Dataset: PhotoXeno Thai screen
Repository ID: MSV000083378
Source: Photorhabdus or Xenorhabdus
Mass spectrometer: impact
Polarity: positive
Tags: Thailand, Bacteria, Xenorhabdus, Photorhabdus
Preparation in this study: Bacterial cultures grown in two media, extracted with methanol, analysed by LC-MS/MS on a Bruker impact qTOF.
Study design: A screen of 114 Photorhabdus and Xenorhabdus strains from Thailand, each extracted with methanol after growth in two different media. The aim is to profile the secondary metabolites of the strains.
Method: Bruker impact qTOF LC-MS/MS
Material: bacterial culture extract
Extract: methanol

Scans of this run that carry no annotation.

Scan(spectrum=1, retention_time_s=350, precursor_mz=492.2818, Mz=np.array([124.0798,133.0852,144.0762,155.0988,166.0896,177.1124,188.1033,210.1163,221.1387,483.2802]), i=np.array([236,999,565,229,457,375,333,339,217,292]))

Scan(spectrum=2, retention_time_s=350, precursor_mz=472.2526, Mz=np.array([102.0667,124.0799,133.0856,146.0938,155.0984,177.1123,199.1257,221.1374,243.1515,472.2494]), i=np.array([338,236,999,90,321,468,140,176,80,188]))

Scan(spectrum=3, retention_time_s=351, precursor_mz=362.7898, Mz=np.array([100.1109,101.1143,128.1062,156.1015,199.1803,227.1772,241.1910,244.2131,354.2762,362.7942]), i=np.array([999,62,502,335,182,110,98,86,200,161]))

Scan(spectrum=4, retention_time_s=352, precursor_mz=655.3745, Mz=np.array([131.0696,133.0854,155.0704,175.0959,177.1120,221.1386,239.1487,243.1222,283.1750,287.1490]), i=np.array([73,999,79,71,410,85,75,76,81,70]))

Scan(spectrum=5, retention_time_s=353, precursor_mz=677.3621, Mz=np.array([111.0436,133.0854,177.1125,221.1382,666.3743,666.8736,674.3555,674.8627,675.3649,677.3638]), i=np.array([16,190,78,23,38,35,70,33,22,999]))

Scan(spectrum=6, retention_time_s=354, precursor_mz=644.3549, Mz=np.array([133.0853,177.1116,261.1305,393.2115,435.2984,435.7996,481.2646,640.3462,641.3415,644.3596]), i=np.array([999,557,167,191,124,162,210,239,133,428]))

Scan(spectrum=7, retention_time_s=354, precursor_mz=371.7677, Mz=np.array([100.1108,105.0688,114.0902,122.0956,143.1178,147.1126,259.1470,357.2981,370.2129,371.7709]), i=np.array([999,111,166,190,138,116,95,227,120,155]))

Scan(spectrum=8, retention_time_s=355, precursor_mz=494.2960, Mz=np.array([102.0663,124.0802,133.0856,146.0944,155.0982,177.1123,199.1254,221.1385,243.1518,492.2560]), i=np.array([223,237,999,83,300,354,145,148,82,69]))

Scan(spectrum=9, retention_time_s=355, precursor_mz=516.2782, Mz=np.array([102.0662,124.0802,133.0854,146.0933,155.0987,177.1124,199.1255,221.1383,243.1522,516.2827]), i=np.array([311,242,999,107,310,471,173,208,98,625]))

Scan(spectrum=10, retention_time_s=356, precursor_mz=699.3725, Mz=np.array([133.0853,177.1120,221.1387,243.1216,688.3853,688.8856,696.3691,696.8736,697.3950,699.3766]), i=np.array([207,88,19,19,39,33,67,45,23,999]))

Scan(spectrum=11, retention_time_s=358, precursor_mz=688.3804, Mz=np.array([133.0853,177.1121,261.1315,305.1567,349.1841,393.2100,437.2371,481.2622,525.2886,688.3855]), i=np.array([999,346,111,164,133,163,129,177,120,420]))

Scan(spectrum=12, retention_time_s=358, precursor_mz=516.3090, Mz=np.array([102.0663,124.0794,133.0854,146.0937,155.0979,177.1127,199.1249,221.1379,243.1528,265.1642]), i=np.array([250,298,999,188,339,574,218,265,88,69]))

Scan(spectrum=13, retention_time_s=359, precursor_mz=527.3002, Mz=np.array([133.0854,144.0766,166.0904,177.1125,188.1032,210.1166,221.1386,232.1297,254.1422,527.3029]), i=np.array([999,678,607,388,339,272,189,229,171,133]))

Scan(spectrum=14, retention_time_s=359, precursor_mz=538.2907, Mz=np.array([102.0664,124.0798,133.0853,146.0923,155.0986,177.1123,199.1248,221.1388,243.1512,538.2961]), i=np.array([284,302,999,108,242,539,154,190,102,688]))

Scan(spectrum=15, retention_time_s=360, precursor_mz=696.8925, Mz=np.array([131.0698,133.0853,175.0962,177.1120,195.1228,221.1381,239.1493,283.1750,287.1483,327.2015]), i=np.array([65,999,64,364,58,93,78,97,59,61]))

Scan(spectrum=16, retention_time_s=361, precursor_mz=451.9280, Mz=np.array([102.0664,124.0789,133.0854,144.0798,160.0419,166.0889,177.1131,221.1375,283.1720,449.2231]), i=np.array([100,92,999,147,184,91,436,110,130,97]))

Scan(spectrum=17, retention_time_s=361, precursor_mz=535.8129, Mz=np.array([102.0662,124.0797,133.0851,155.0984,177.1118,199.1255,221.1382,532.6168,532.9512,533.2852]), i=np.array([259,209,999,278,578,178,248,220,224,124]))

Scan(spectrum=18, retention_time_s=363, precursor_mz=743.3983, Mz=np.array([131.0692,133.0854,177.1124,221.1383,732.4124,732.9133,740.3937,740.9176,741.4231,743.4021]), i=np.array([25,272,129,28,33,25,47,38,42,999]))

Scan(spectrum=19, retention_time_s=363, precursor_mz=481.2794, Mz=np.array([131.0692,133.0854,177.1120,195.1231,221.1381,239.1498,283.1756,327.2010,415.2522,481.2825]), i=np.array([67,999,393,86,107,122,85,69,74,160]))

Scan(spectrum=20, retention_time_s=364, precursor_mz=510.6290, Mz=np.array([131.0689,133.0854,134.0885,155.0696,177.1122,221.1381,239.1486,283.1754,327.2020,510.6224]), i=np.array([74,999,89,75,383,80,81,83,81,90]))

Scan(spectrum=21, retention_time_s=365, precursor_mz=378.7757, Mz=np.array([100.1108,101.1145,128.1068,144.0783,156.1009,231.1521,259.1476,303.0986,371.3135,378.7808]), i=np.array([999,110,121,61,116,114,111,116,240,117]))

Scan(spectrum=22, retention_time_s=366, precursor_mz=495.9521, Mz=np.array([131.0697,133.0854,177.1120,195.1225,221.1384,239.1484,283.1748,327.2019,371.2280,495.9594]), i=np.array([71,999,442,83,94,106,72,79,72,150]))

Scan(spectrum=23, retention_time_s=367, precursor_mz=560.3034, Mz=np.array([102.0663,124.0793,133.0852,155.0986,168.1057,177.1122,199.1249,221.1393,243.1512,560.3027]), i=np.array([272,213,999,224,84,588,198,299,143,301]))

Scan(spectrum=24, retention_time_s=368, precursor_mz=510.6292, Mz=np.array([131.0701,133.0853,134.0892,177.1120,195.1224,221.1382,239.1487,283.1750,327.2009,371.2268]), i=np.array([63,999,64,450,75,90,88,91,63,64]))

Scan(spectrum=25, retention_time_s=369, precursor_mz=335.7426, Mz=np.array([129.1015,130.0857,147.1124,171.1490,185.1648,199.1439,213.1596,260.1969,261.2001,312.2278]), i=np.array([360,315,800,999,618,418,555,782,102,101]))

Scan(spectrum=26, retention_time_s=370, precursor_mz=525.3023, Mz=np.array([113.0586,133.0853,134.0887,175.0965,177.1122,221.1377,239.1491,283.1746,327.2011,525.3090]), i=np.array([67,999,65,76,433,105,74,70,66,189]))

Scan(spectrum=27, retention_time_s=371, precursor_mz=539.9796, Mz=np.array([131.0699,133.0853,134.0891,177.1123,195.1237,221.1383,239.1495,327.2012,415.2540,539.9775]), i=np.array([80,999,76,419,59,98,73,72,60,100]))

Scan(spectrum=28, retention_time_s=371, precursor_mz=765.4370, Mz=np.array([131.0695,133.0853,134.0895,177.1120,221.1391,283.1759,309.1900,327.2003,371.2281,401.1167]), i=np.array([126,999,83,440,122,113,84,89,87,118]))

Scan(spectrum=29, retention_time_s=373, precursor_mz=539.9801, Mz=np.array([113.0589,133.0853,177.1122,221.1383,239.1488,283.1752,327.2008,371.2270,415.2546,539.9846]), i=np.array([68,999,440,122,73,78,65,70,65,192]))

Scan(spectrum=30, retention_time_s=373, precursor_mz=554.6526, Mz=np.array([113.0587,131.0693,133.0853,175.0968,177.1120,195.1224,221.1395,239.1495,283.1751,554.6525]), i=np.array([55,71,999,64,407,58,86,57,67,121]))

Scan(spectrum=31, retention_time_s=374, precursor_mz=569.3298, Mz=np.array([133.0853,134.0885,175.0960,177.1121,178.1160,221.1387,239.1486,265.1653,283.1750,415.2548]), i=np.array([999,60,61,467,57,138,62,59,64,67]))

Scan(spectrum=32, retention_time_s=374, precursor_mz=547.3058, Mz=np.array([133.0856,144.0767,177.1124,221.1384,393.2102,481.2620,525.2881,545.2858,545.6225,547.2982]), i=np.array([999,100,398,124,117,139,162,135,142,428]))

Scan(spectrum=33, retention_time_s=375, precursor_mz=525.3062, Mz=np.array([133.0853,144.0761,160.0428,177.1126,188.1041,221.1378,283.1730,371.2287,459.2802,525.3132]), i=np.array([999,90,95,426,125,188,101,88,110,150]))

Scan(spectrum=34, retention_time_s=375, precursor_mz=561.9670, Mz=np.array([133.0856,144.0769,177.1119,221.1388,437.2342,481.2613,525.2880,559.9619,560.2997,561.9694]), i=np.array([999,117,414,105,92,90,169,162,149,957]))

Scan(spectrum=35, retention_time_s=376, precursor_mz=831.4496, Mz=np.array([131.0699,133.0854,134.0879,175.0968,177.1122,221.1375,283.1749,287.1481,327.2007,831.4549]), i=np.array([100,999,83,82,468,164,82,68,79,678]))

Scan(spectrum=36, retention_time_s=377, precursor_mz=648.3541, Mz=np.array([102.0665,124.0795,133.0851,146.0931,155.0990,177.1121,199.1255,221.1384,243.1521,648.3616]), i=np.array([181,195,999,120,234,500,195,240,124,313]))

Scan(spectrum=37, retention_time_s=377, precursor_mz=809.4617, Mz=np.array([131.0694,133.0856,134.0885,160.0430,177.1117,221.1409,283.1746,448.2079,449.2097,670.3703]), i=np.array([104,999,108,130,485,125,214,199,111,145]))

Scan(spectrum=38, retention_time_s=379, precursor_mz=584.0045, Mz=np.array([131.0699,133.0853,134.0886,177.1122,221.1384,239.1482,283.1749,371.2284,415.2534,584.0074]), i=np.array([73,999,70,456,126,64,73,63,61,145]))

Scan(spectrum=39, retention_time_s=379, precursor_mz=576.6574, Mz=np.array([131.0698,133.0853,144.0764,177.1119,232.1278,415.2515,569.3160,574.3250,574.6386,574.8235]), i=np.array([99,999,101,395,152,99,150,169,122,136]))

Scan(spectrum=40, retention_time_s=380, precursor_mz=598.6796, Mz=np.array([113.0583,131.0707,133.0853,134.0896,144.0765,175.0959,177.1122,221.1383,283.1760,437.2372]), i=np.array([85,80,999,69,66,61,460,156,76,65]))

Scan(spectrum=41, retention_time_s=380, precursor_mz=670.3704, Mz=np.array([102.0662,124.0807,133.0854,155.0987,177.1124,199.1247,221.1391,243.1517,265.1650,670.3738]), i=np.array([203,125,999,169,597,180,290,136,124,253]))

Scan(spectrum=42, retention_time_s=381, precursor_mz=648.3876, Mz=np.array([133.0857,155.0978,166.0905,177.1119,221.1377,265.1632,525.2883,605.9920,611.6531,613.3394]), i=np.array([999,230,186,799,214,147,204,214,163,138]))

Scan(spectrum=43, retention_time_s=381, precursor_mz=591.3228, Mz=np.array([133.0856,144.0761,177.1116,221.1380,265.1643,437.2372,481.2642,525.2914,589.6492,591.3206]), i=np.array([999,114,401,151,70,104,110,100,91,526]))

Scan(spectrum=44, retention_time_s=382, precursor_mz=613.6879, Mz=np.array([113.0585,131.0692,133.0853,134.0890,166.0903,175.0966,177.1125,188.1027,221.1385,613.6793]), i=np.array([65,92,999,80,60,60,430,58,140,104]))

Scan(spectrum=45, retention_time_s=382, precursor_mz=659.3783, Mz=np.array([111.0437,133.0860,166.0893,177.1122,312.0935,481.2625,525.2866,635.6835,655.3390,657.3716]), i=np.array([129,999,168,293,136,113,125,130,118,122]))

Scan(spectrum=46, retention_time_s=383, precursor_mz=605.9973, Mz=np.array([133.0850,166.0895,177.1122,221.1398,437.2356,481.2603,525.2849,603.9896,604.3374,605.9960]), i=np.array([999,75,414,88,76,78,92,87,108,511]))

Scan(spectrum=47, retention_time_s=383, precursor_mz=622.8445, Mz=np.array([133.0854,177.1126,187.1076,258.1451,329.1820,428.2489,620.6700,621.0030,621.3403,622.8495]), i=np.array([999,379,725,522,797,327,710,674,310,792]))

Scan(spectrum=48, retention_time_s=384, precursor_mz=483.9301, Mz=np.array([102.0665,124.0803,133.0854,144.0762,155.0982,166.0900,177.1121,188.1032,221.1386,483.9313]), i=np.array([287,302,999,444,222,466,549,386,250,475]))

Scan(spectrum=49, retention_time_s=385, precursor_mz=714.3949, Mz=np.array([102.0664,117.0900,124.0797,133.0854,155.0981,177.1126,199.1253,221.1382,243.1524,714.4011]), i=np.array([169,142,248,999,215,526,131,212,159,463]))

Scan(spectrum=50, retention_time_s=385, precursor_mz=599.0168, Mz=np.array([131.0690,133.0857,175.0956,177.1119,199.1253,265.1678,327.2020,415.2529,596.3205,596.8195]), i=np.array([109,999,96,368,91,93,90,90,138,94]))

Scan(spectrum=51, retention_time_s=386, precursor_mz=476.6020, Mz=np.array([102.0665,124.0800,133.0854,146.0930,155.0986,177.1122,199.1251,221.1379,243.1507,265.1641]), i=np.array([373,369,999,211,500,665,252,236,137,114]))

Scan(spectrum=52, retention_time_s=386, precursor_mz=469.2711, Mz=np.array([102.0665,124.0805,133.0845,144.0779,155.0998,166.0902,177.1121,188.1031,199.1249,232.1296]), i=np.array([378,360,999,430,197,316,808,274,209,221]))

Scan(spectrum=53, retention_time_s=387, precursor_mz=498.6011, Mz=np.array([102.0664,124.0801,133.0853,144.0763,166.0899,177.1118,188.1029,210.1162,221.1388,498.6064]), i=np.array([294,270,999,514,488,625,341,264,284,724]))

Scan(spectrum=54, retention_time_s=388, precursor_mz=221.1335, Mz=np.array([115.0532,117.0568,142.0651,143.0699,144.0772,160.0211,175.0454,190.0687,191.0843,192.0905]), i=np.array([342,47,999,319,49,226,156,480,340,69]))

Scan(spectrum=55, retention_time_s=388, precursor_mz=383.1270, Mz=np.array([102.0649,133.0845,136.9733,144.0813,154.9845,167.0802,195.0759,196.0788,214.9887,230.9610]), i=np.array([56,58,365,127,93,57,999,169,65,58]))

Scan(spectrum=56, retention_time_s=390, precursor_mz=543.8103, Mz=np.array([187.1074,203.1219,231.1156,281.1003,282.1031,329.1826,377.1461,378.1528,540.2439,543.8148]), i=np.array([700,229,236,999,630,662,239,320,278,521]))

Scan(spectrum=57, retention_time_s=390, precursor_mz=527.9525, Mz=np.array([124.0801,133.0855,144.0764,166.0903,177.1122,188.1032,210.1161,525.9510,526.2926,527.9570]), i=np.array([78,268,179,159,158,134,86,84,78,999]))

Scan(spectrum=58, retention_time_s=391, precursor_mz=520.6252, Mz=np.array([102.0662,124.0799,133.0853,144.0764,146.0933,155.0982,177.1124,188.1028,199.1252,221.1378]), i=np.array([360,388,999,172,200,388,622,142,260,290]))

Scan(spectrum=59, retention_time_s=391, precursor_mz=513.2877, Mz=np.array([102.0662,124.0799,133.0852,144.0763,155.0983,166.0902,177.1122,188.1032,199.1253,210.1158]), i=np.array([325,319,999,497,297,484,587,422,280,307]))

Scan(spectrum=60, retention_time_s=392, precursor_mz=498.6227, Mz=np.array([102.0666,124.0798,133.0857,155.0985,166.0907,168.1054,177.1121,221.1386,254.1445,281.0984]), i=np.array([306,455,999,217,307,269,573,358,215,796]))

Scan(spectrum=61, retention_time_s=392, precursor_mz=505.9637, Mz=np.array([102.0664,124.0803,133.0853,146.0929,155.0987,177.1119,199.1247,221.1385,243.1524,265.1630]), i=np.array([379,376,999,191,355,665,303,306,155,153]))

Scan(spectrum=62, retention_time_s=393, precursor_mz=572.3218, Mz=np.array([102.0671,124.0804,133.0858,155.0951,177.1124,188.1038,226.1311,299.1058,527.9541,547.9561]), i=np.array([434,393,999,290,753,305,346,287,293,246]))

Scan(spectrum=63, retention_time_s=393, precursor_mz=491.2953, Mz=np.array([102.0662,124.0801,133.0859,146.0917,177.1123,199.1256,211.1427,221.1377,281.1001,360.1545]), i=np.array([575,419,999,436,675,363,404,349,305,865]))

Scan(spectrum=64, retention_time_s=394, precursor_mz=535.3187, Mz=np.array([102.0663,124.0799,133.0852,146.0932,155.0985,177.1121,199.1249,221.1383,243.1509,265.1647]), i=np.array([352,376,999,228,462,749,317,387,201,169]))

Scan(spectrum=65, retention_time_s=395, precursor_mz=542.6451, Mz=np.array([102.0667,124.0802,133.0854,144.0764,155.0983,166.0903,177.1121,188.1036,210.1161,221.1382]), i=np.array([237,341,999,397,254,497,631,476,215,266]))

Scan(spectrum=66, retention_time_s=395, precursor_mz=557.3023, Mz=np.array([124.0795,133.0853,144.0764,155.0988,166.0905,177.1121,188.1032,210.1160,221.1379,557.3076]), i=np.array([112,385,186,106,223,234,187,102,99,999]))

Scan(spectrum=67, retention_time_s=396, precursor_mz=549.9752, Mz=np.array([102.0664,124.0799,133.0853,146.0928,155.0983,166.0904,177.1120,199.1248,221.1384,243.1516]), i=np.array([341,342,999,218,417,150,673,265,320,175]))

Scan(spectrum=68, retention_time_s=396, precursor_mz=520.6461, Mz=np.array([102.0664,124.0813,133.0854,146.0936,155.0981,168.1063,177.1121,199.1250,221.1384,238.1421]), i=np.array([303,259,999,187,520,179,706,422,516,165]))

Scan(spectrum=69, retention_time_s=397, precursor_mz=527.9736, Mz=np.array([102.0667,124.0792,133.0854,144.0764,146.0948,155.0979,177.1123,221.1388,232.1298,527.9699]), i=np.array([228,394,999,172,248,273,616,216,137,152]))

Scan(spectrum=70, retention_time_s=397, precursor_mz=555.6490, Mz=np.array([124.0799,133.0852,144.0764,155.0985,166.0900,177.1121,188.1028,210.1163,221.1385,232.1290]), i=np.array([262,999,420,265,524,728,389,278,334,239]))

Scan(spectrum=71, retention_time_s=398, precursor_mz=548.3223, Mz=np.array([102.0665,124.0799,133.0853,146.0932,155.0985,177.1121,199.1255,221.1386,243.1513,265.1647]), i=np.array([276,296,999,246,505,770,382,425,242,161]))

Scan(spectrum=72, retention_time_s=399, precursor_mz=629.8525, Mz=np.array([124.0795,133.0849,177.1125,187.1070,199.1258,258.1458,329.1809,586.6556,586.9916,587.3213]), i=np.array([292,842,468,595,339,311,548,977,999,498]))

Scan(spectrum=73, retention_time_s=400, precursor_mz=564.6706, Mz=np.array([102.0663,124.0800,133.0852,146.0929,155.0984,177.1120,199.1248,221.1385,243.1514,265.1641]), i=np.array([290,309,999,253,470,724,347,418,226,212]))

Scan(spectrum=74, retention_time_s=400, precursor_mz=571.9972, Mz=np.array([124.0799,133.0856,144.0764,166.0903,177.1118,188.1030,199.1252,210.1166,221.1389,232.1297]), i=np.array([294,999,413,442,594,367,212,219,296,222]))

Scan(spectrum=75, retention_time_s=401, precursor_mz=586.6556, Mz=np.array([124.0796,133.0854,144.0762,166.0897,177.1119,188.1027,210.1158,221.1376,232.1297,586.6587]), i=np.array([264,999,520,574,710,499,308,280,242,987]))

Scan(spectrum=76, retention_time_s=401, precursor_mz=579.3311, Mz=np.array([102.0664,124.0798,133.0853,146.0933,155.0986,177.1120,199.1254,221.1388,243.1518,265.1647]), i=np.array([335,383,999,213,470,742,340,403,232,180]))

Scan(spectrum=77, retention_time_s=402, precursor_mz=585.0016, Mz=np.array([102.0663,124.0795,133.0853,144.0762,166.0899,177.1125,188.1028,210.1156,221.1384,303.0994]), i=np.array([250,408,999,446,384,700,478,280,384,408]))

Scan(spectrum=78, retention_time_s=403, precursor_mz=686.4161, Mz=np.array([101.0701,133.0859,134.0891,144.0776,177.1119,270.1134,363.0912,441.3000,556.3468,686.4202]), i=np.array([203,999,218,189,360,822,210,313,177,492]))

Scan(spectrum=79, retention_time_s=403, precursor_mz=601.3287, Mz=np.array([124.0800,133.0856,144.0762,166.0901,177.1122,188.1029,210.1160,221.1382,232.1299,601.3343]), i=np.array([285,999,493,520,663,451,278,384,271,892]))

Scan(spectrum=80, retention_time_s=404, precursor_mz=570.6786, Mz=np.array([102.0656,123.0585,124.0797,133.0856,144.0771,155.0984,166.0895,177.1115,188.1037,221.1396]), i=np.array([299,310,437,999,350,175,303,442,255,378]))

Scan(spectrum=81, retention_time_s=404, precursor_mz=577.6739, Mz=np.array([102.0663,124.0795,133.0853,146.0935,155.0987,177.1122,199.1251,221.1382,243.1512,265.1650]), i=np.array([416,364,999,243,371,779,338,465,250,271]))

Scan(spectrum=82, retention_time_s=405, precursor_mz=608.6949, Mz=np.array([102.0663,124.0799,133.0853,146.0931,155.0985,177.1122,199.1249,221.1381,243.1517,265.1642]), i=np.array([306,329,999,255,467,732,316,448,227,201]))

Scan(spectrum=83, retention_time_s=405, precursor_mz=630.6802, Mz=np.array([133.0854,144.0764,166.0898,177.1122,188.1033,210.1158,221.1384,232.1292,629.0311,630.6851]), i=np.array([550,317,278,325,234,166,154,141,139,999]))

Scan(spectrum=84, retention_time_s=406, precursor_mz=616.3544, Mz=np.array([133.0851,144.0760,166.0895,177.1120,188.1034,210.1160,221.1381,613.8718,614.3715,616.3469]), i=np.array([999,400,464,627,434,281,263,299,365,332]))

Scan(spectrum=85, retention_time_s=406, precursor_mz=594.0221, Mz=np.array([102.0659,124.0797,133.0853,146.0921,155.0988,168.1062,177.1121,199.1254,221.1384,243.1521]), i=np.array([225,397,999,316,528,142,948,360,547,244]))

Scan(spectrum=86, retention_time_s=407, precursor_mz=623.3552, Mz=np.array([102.0664,124.0799,133.0854,146.0936,155.0983,177.1122,199.1251,221.1383,243.1514,265.1642]), i=np.array([245,326,999,219,440,762,328,418,245,216]))

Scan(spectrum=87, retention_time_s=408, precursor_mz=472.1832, Mz=np.array([102.0661,124.0801,133.0857,137.0626,144.0764,146.0934,155.0993,177.1121,221.1396,472.1865]), i=np.array([999,851,929,88,390,374,109,436,104,920]))

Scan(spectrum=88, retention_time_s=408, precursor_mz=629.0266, Mz=np.array([124.0798,133.0855,144.0759,155.0982,166.0902,177.1122,188.1027,210.1169,221.1393,232.1290]), i=np.array([347,999,314,270,402,700,398,228,364,252]))

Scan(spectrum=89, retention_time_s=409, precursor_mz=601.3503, Mz=np.array([102.0669,133.0854,144.0766,146.0931,155.0974,160.0424,177.1122,188.1038,221.1393,232.1269]), i=np.array([283,999,380,281,366,249,483,200,372,204]))

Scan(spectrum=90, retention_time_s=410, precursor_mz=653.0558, Mz=np.array([102.0663,124.0798,133.0854,146.0928,155.0985,177.1120,199.1251,221.1385,243.1513,265.1648]), i=np.array([258,239,999,241,368,778,338,391,254,214]))

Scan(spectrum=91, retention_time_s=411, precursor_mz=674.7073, Mz=np.array([133.0853,144.0764,155.0983,166.0898,177.1121,188.1033,210.1160,221.1387,232.1304,674.7107]), i=np.array([830,348,221,401,570,406,299,255,247,999]))

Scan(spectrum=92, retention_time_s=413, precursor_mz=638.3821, Mz=np.array([102.0665,117.0902,124.0805,133.0851,146.0925,155.0982,177.1124,199.1240,221.1368,265.1655]), i=np.array([316,161,341,999,408,206,744,264,221,159]))

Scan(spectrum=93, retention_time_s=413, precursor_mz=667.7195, Mz=np.array([102.0663,124.0800,133.0853,146.0927,155.0985,177.1120,199.1250,221.1384,243.1510,265.1646]), i=np.array([279,334,999,226,319,697,384,447,203,292]))

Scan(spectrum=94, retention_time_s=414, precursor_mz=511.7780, Mz=np.array([102.0664,124.0798,133.0853,146.0933,155.0985,168.1068,177.1121,199.1252,221.1381,243.1516]), i=np.array([427,457,999,300,406,170,685,260,340,147]))

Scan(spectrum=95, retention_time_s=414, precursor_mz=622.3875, Mz=np.array([102.0661,124.0794,133.0853,146.0918,155.0980,160.0425,177.1117,221.1395,233.1640,622.3911]), i=np.array([489,642,999,249,281,274,706,247,354,424]))

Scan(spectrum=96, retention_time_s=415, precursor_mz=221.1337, Mz=np.array([108.0676,115.0530,118.0394,120.0814,134.9565,167.0777,189.0692,190.0762,191.0856,192.0919]), i=np.array([116,184,112,107,233,147,217,202,999,229]))

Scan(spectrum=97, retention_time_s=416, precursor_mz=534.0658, Mz=np.array([102.0664,124.0798,133.0853,146.0933,155.0986,168.1067,177.1121,199.1251,221.1386,265.1650]), i=np.array([460,485,999,314,390,155,704,252,320,137]))

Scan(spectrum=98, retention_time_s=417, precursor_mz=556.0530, Mz=np.array([102.0665,124.0800,133.0854,144.0760,166.0901,177.1125,188.1030,210.1159,221.1376,556.0582]), i=np.array([324,335,899,475,469,551,443,271,240,999]))

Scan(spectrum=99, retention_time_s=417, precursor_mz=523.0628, Mz=np.array([102.0664,124.0800,133.0852,146.0932,155.0985,168.1069,177.1119,199.1254,221.1382,243.1501]), i=np.array([501,555,999,316,406,133,666,302,330,135]))

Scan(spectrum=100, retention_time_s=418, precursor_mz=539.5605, Mz=np.array([102.0664,124.0797,133.0852,144.0762,146.0929,155.0985,166.0905,177.1118,188.1033,221.1380]), i=np.array([465,458,999,253,363,387,261,678,257,318]))
